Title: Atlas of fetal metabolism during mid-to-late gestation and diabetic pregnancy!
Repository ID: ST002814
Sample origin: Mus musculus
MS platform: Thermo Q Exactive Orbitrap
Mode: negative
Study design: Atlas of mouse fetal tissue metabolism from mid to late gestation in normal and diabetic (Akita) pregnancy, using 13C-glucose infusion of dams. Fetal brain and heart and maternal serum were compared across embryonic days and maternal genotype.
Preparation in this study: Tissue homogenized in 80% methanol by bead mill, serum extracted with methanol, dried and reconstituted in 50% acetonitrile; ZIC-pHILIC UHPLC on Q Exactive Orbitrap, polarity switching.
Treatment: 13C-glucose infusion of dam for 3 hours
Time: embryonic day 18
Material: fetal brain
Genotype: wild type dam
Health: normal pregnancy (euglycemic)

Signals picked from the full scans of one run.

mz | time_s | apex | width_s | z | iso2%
191.087 | 360 | 3.0e4 | 28 | - | -
392.058 | 360 | 2.9e4 | 13 | - | -
317.111 | 360 | 2.8e4 | 13 | - | -
235.953 | 360 | 2.7e4 | 25 | - | -
114.051 | 360 | 2.7e4 | 16 | - | -
138.022 | 360 | 2.7e4 | 16 | - | -
362.969 | 360 | 2.5e4 | 32 | - | -
305.062 | 360 | 2.5e4 | 19 | - | -
406.902 | 360 | 2.2e4 | 44 | - | -
127.998 | 360 | 2.0e4 | 28 | - | -
196.028 | 360 | 1.8e4 | 19 | - | -
329.124 | 360 | 1.7e4 | 63 | - | -
243.087 | 360 | 1.6e4 | 44 | - | -
115.052 | 360 | 1.6e4 | 16 | - | -
250.986 | 360 | 1.6e4 | 32 | - | -
240.143 | 360 | 1.6e4 | 54 | - | -
215.103 | 360 | 1.5e4 | 19 | - | -
226.012 | 360 | 1.4e4 | 13 | - | -
300.039 | 363 | 2.0e5 | 44 | 1 | -
216.087 | 363 | 1.7e5 | 22 | - | -
354.082 | 363 | 1.2e5 | 22 | 1 | -
270.065 | 363 | 1.2e5 | 25 | - | -
131.045 | 363 | 9.0e4 | 25 | - | -
88.039 | 363 | 8.9e4 | 25 | - | -
226.038 | 363 | 8.2e4 | 22 | - | -
405.103 | 363 | 6.2e4 | 19 | - | -
399.096 | 363 | 5.4e4 | 16 | - | -
333.011 | 363 | 4.9e4 | 19 | - | -
205.082 | 363 | 4.6e4 | 28 | - | -
594.209 | 363 | 4.4e4 | 16 | - | -
218.021 | 363 | 4.3e4 | 22 | - | -
180.039 | 363 | 3.6e4 | 22 | - | -
332.134 | 363 | 3.6e4 | 19 | - | -
180.001 | 363 | 3.5e4 | 22 | - | -
255.034 | 363 | 2.9e4 | 22 | - | -
163.039 | 363 | 2.7e4 | 25 | - | -
166.017 | 363 | 2.1e4 | 22 | - | -
308.012 | 363 | 2.1e4 | 19 | - | -
421.077 | 363 | 2.0e4 | 13 | - | -
363.020 | 363 | 2.0e4 | 22 | - | -
305.011 | 363 | 1.7e4 | 16 | - | -
158.126 | 363 | 1.5e4 | 38 | - | -
372.093 | 366 | 2.0e5 | 22 | 1 | -
252.108 | 366 | 1.1e5 | 22 | - | -
96.976 | 366 | 8.5e4 | 318 | - | -
229.047 | 366 | 8.2e4 | 22 | - | -
371.109 | 366 | 3.8e4 | 22 | - | -
114.043 | 366 | 3.5e4 | 19 | - | -
145.060 | 366 | 3.4e4 | 34 | - | -
277.086 | 366 | 3.2e4 | 16 | - | -
236.023 | 366 | 2.5e4 | 25 | - | -
370.068 | 366 | 2.0e4 | 12 | - | -
220.082 | 366 | 1.9e4 | 54 | - | -
238.093 | 366 | 1.7e4 | 22 | - | -
276.054 | 366 | 1.4e4 | 16 | - | -
200.002 | 366 | 1.3e4 | 41 | - | -
244.118 | 366 | 1.3e4 | 38 | - | -
308.994 | 369 | 1.3e5 | 31 | - | -
196.073 | 369 | 1.2e5 | 22 | - | -
239.003 | 369 | 1.1e5 | 25 | - | -
334.991 | 369 | 1.1e5 | 25 | - | -
182.996 | 369 | 9.4e4 | 38 | - | -
316.980 | 369 | 7.3e4 | 22 | - | -
141.066 | 369 | 6.9e4 | 25 | - | -
159.076 | 369 | 5.5e4 | 22 | - | -
522.244 | 369 | 4.0e4 | 12 | - | -
294.087 | 369 | 3.5e4 | 12 | - | -
544.227 | 369 | 3.5e4 | 12 | - | -
520.265 | 369 | 2.8e4 | 12 | - | -
333.994 | 369 | 2.7e4 | 19 | - | -
542.247 | 369 | 2.3e4 | 12 | - | -
320.062 | 369 | 2.0e4 | 41 | - | -
241.093 | 369 | 2.0e4 | 15 | - | -
315.984 | 369 | 1.9e4 | 15 | - | -
174.076 | 369 | 1.7e4 | 54 | - | -
124.006 | 369 | 1.6e4 | 25 | - | -
295.083 | 372 | 1.4e5 | 19 | - | -
339.192 | 372 | 8.9e4 | 19 | 1 | -
183.027 | 372 | 8.4e4 | 32 | - | -
135.069 | 372 | 8.2e4 | 22 | - | -
135.044 | 372 | 7.7e4 | 25 | - | -
326.072 | 372 | 7.2e4 | 28 | 1 | -
135.034 | 372 | 6.3e4 | 28 | - | -
167.012 | 372 | 5.8e4 | 25 | - | -
363.153 | 372 | 5.4e4 | 22 | - | -
120.065 | 372 | 5.3e4 | 22 | - | -
324.057 | 372 | 4.0e4 | 25 | - | -
279.052 | 372 | 3.9e4 | 19 | - | -
114.018 | 372 | 3.9e4 | 28 | - | -
135.033 | 372 | 3.8e4 | 25 | - | -
361.174 | 372 | 3.8e4 | 19 | - | -
331.070 | 372 | 3.6e4 | 25 | - | -
180.091 | 372 | 3.2e4 | 28 | - | -
361.125 | 372 | 3.1e4 | 38 | - | -
238.006 | 372 | 2.9e4 | 22 | - | -
152.533 | 372 | 2.9e4 | 19 | - | -
552.258 | 372 | 2.6e4 | 12 | - | -
144.065 | 372 | 2.4e4 | 47 | - | -
135.035 | 372 | 2.4e4 | 19 | - | -
162.039 | 372 | 2.2e4 | 38 | - | -
232.093 | 372 | 2.1e4 | 28 | - | -
271.067 | 372 | 2.1e4 | 15 | - | -
202.082 | 372 | 1.7e4 | 47 | - | -
160.060 | 372 | 1.6e4 | 28 | - | -
184.968 | 372 | 1.5e4 | 38 | - | -
164.037 | 376 | 1.5e5 | 19 | - | -
309.046 | 376 | 1.3e5 | 25 | 1 | -
182.898 | 376 | 9.5e4 | 63 | - | -
356.065 | 376 | 3.7e4 | 12 | - | -
356.119 | 376 | 3.4e4 | 19 | - | -
378.103 | 376 | 3.3e4 | 25 | - | -
330.066 | 376 | 3.0e4 | 19 | - | -
184.894 | 376 | 3.0e4 | 88 | - | -
290.088 | 376 | 3.0e4 | 19 | - | -
94.955 | 376 | 2.6e4 | 95 | - | -
159.040 | 376 | 2.5e4 | 19 | - | -
377.156 | 376 | 2.3e4 | 41 | - | -
178.108 | 376 | 2.3e4 | 16 | - | -
166.076 | 376 | 2.2e4 | 63 | - | -
201.124 | 376 | 1.8e4 | 13 | - | -
345.067 | 376 | 1.8e4 | 19 | - | -
411.140 | 376 | 1.3e4 | 28 | - | -
158.117 | 379 | 1.8e5 | 22 | - | -
99.044 | 379 | 1.2e5 | 22 | - | -
252.065 | 379 | 1.2e5 | 31 | 1 | 17
135.011 | 379 | 1.0e5 | 16 | - | -
135.023 | 379 | 7.2e4 | 28 | - | -
141.016 | 379 | 7.1e4 | 22 | - | -
273.028 | 379 | 5.8e4 | 25 | - | -
365.119 | 379 | 5.4e4 | 16 | - | -
345.103 | 379 | 5.4e4 | 22 | - | -
185.006 | 379 | 4.9e4 | 25 | - | -
347.109 | 379 | 3.9e4 | 13 | - | -
160.097 | 379 | 3.8e4 | 22 | - | -
203.103 | 379 | 3.7e4 | 19 | - | -
262.129 | 379 | 3.5e4 | 16 | - | -
144.102 | 379 | 3.3e4 | 22 | - | -
206.102 | 379 | 2.8e4 | 22 | - | -
304.101 | 379 | 2.6e4 | 22 | - | -
381.223 | 379 | 2.4e4 | 13 | - | -
362.102 | 379 | 2.2e4 | 16 | - | -
204.087 | 379 | 2.1e4 | 16 | - | -
225.037 | 379 | 1.6e4 | 13 | - | -
118.013 | 379 | 1.4e4 | 19 | - | -
383.113 | 382 | 1.1e5 | 19 | - | -
182.935 | 382 | 1.1e5 | 69 | - | -
182.988 | 382 | 9.2e4 | 19 | - | -
211.038 | 382 | 8.8e4 | 28 | - | -
245.114 | 382 | 8.5e4 | 28 | - | -
327.159 | 382 | 4.7e4 | 25 | - | -
184.932 | 382 | 3.6e4 | 82 | - | -
360.130 | 382 | 3.4e4 | 13 | - | -
290.061 | 382 | 2.9e4 | 19 | - | -
135.050 | 382 | 2.6e4 | 13 | - | -
195.074 | 382 | 2.2e4 | 16 | - | -
347.058 | 382 | 2.1e4 | 16 | - | -
224.998 | 382 | 2.1e4 | 16 | - | -
364.051 | 382 | 2.0e4 | 41 | - | -
471.115 | 382 | 1.9e4 | 16 | - | -
139.036 | 382 | 1.8e4 | 16 | - | -
291.065 | 382 | 1.7e4 | 13 | - | -
160.948 | 382 | 1.4e4 | 22 | - | -
315.092 | 385 | 1.8e5 | 19 | 1 | -
103.002 | 385 | 1.1e5 | 25 | - | -
323.078 | 385 | 1.1e5 | 22 | 1 | -
152.994 | 385 | 7.4e4 | 19 | - | -
355.051 | 385 | 7.2e4 | 19 | - | -
283.029 | 385 | 5.9e4 | 29 | - | -
361.006 | 385 | 5.2e4 | 22 | - | -
347.025 | 385 | 4.5e4 | 54 | - | -
193.034 | 385 | 3.9e4 | 22 | - | -
191.055 | 385 | 2.9e4 | 70 | - | -
479.078 | 385 | 2.9e4 | 16 | - | -
322.082 | 385 | 2.8e4 | 19 | - | -
173.081 | 385 | 2.5e4 | 35 | - | -
353.072 | 385 | 2.4e4 | 13 | - | -
175.024 | 385 | 2.4e4 | 41 | - | -
154.061 | 385 | 2.0e4 | 41 | - | -
134.960 | 385 | 2.0e4 | 108 | - | -
160.024 | 385 | 1.7e4 | 25 | - | -
192.087 | 385 | 1.5e4 | 16 | - | -
72.992 | 385 | 1.4e4 | 70 | - | -
134.045 | 385 | 1.4e4 | 35 | - | -
116.927 | 388 | 1.2e5 | 28 | - | -
437.069 | 388 | 1.2e5 | 16 | - | -
154.017 | 388 | 8.1e4 | 19 | - | -
303.058 | 388 | 7.1e4 | 16 | - | -
194.905 | 388 | 6.8e4 | 13 | - | -
135.071 | 388 | 5.1e4 | 28 | - | -
325.040 | 388 | 4.8e4 | 22 | - | -
158.045 | 388 | 3.9e4 | 19 | - | -
367.105 | 388 | 3.9e4 | 16 | - | -
403.027 | 388 | 3.7e4 | 16 | - | -
242.051 | 388 | 3.5e4 | 13 | - | -
153.016 | 388 | 3.4e4 | 13 | - | -
197.021 | 388 | 3.3e4 | 16 | - | -
379.068 | 388 | 2.7e4 | 22 | - | -
156.942 | 388 | 2.5e4 | 22 | - | -
253.092 | 388 | 2.2e4 | 22 | - | -
390.142 | 388 | 2.0e4 | 16 | - | -
